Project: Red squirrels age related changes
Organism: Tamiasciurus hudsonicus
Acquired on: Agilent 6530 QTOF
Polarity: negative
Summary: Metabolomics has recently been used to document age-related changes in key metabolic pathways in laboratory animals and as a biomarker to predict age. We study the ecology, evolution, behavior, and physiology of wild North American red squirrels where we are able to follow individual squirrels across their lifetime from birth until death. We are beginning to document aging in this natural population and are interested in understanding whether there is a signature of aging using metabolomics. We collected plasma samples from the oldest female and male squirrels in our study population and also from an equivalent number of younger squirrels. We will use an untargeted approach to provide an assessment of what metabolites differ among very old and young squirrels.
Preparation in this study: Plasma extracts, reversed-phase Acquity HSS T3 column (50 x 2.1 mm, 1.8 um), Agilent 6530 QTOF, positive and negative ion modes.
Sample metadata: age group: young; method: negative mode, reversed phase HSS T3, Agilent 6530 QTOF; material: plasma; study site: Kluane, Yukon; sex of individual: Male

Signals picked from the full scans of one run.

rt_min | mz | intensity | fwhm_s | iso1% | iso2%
22.89 | 217.030 | 1.4e3 | 4 | - | -
22.89 | 686.439 | 1.4e3 | 4 | - | -
22.89 | 665.426 | 1.4e3 | 4 | - | -
22.90 | 668.413 | 4.5e3 | 3 | - | -
22.90 | 385.186 | 4.1e3 | 6 | - | -
22.90 | 459.197 | 3.3e3 | 5 | - | -
22.90 | 817.620 | 2.6e3 | 3 | - | -
22.90 | 448.151 | 2.5e3 | 3 | - | -
22.90 | 409.168 | 2.0e3 | 5 | - | -
22.90 | 664.414 | 2.0e3 | 5 | - | -
22.90 | 891.612 | 2.0e3 | 3 | 71 | 69
22.90 | 737.424 | 1.9e3 | 5 | 61 | -
22.90 | 706.414 | 1.9e3 | 5 | - | -
22.90 | 406.175 | 1.8e3 | 5 | - | -
22.90 | 897.646 | 1.7e3 | 3 | - | -
22.90 | 729.399 | 1.5e3 | 4 | - | -
22.90 | 881.608 | 1.3e3 | 3 | - | -
22.91 | 599.358 | 7.3e3 | 6 | 32 | -
22.91 | 581.366 | 2.7e3 | 6 | - | -
22.91 | 464.184 | 1.8e3 | 16 | - | -
22.91 | 475.307 | 1.6e3 | 6 | - | -
22.92 | 403.165 | 5.1e3 | 2 | 34 | -
22.92 | 384.163 | 5.1e3 | 6 | - | -
22.92 | 405.171 | 4.8e3 | 5 | - | -
22.92 | 453.178 | 2.7e3 | 4 | - | -
22.92 | 478.327 | 1.3e3 | 2 | - | -
22.93 | 714.454 | 2.6e3 | 5 | - | -
22.93 | 478.201 | 1.9e3 | 5 | - | -
22.94 | 579.352 | 2.7e3 | 4 | 45 | -
22.94 | 671.433 | 1.7e3 | 3 | - | -
22.94 | 610.486 | 1.6e3 | 2 | - | -
22.95 | 407.192 | 6.4e3 | 5 | - | -
22.95 | 132.940 | 3.0e3 | 10 | - | -
22.95 | 600.358 | 2.3e3 | 5 | - | -
22.95 | 677.468 | 2.3e3 | 6 | - | -
22.95 | 396.198 | 2.0e3 | 4 | - | -
22.95 | 712.451 | 1.7e3 | 5 | - | -
22.96 | 662.424 | 7.4e3 | 5 | - | -
22.96 | 607.390 | 6.8e3 | 5 | - | -
22.96 | 613.523 | 6.2e3 | 3 | 46 | 46
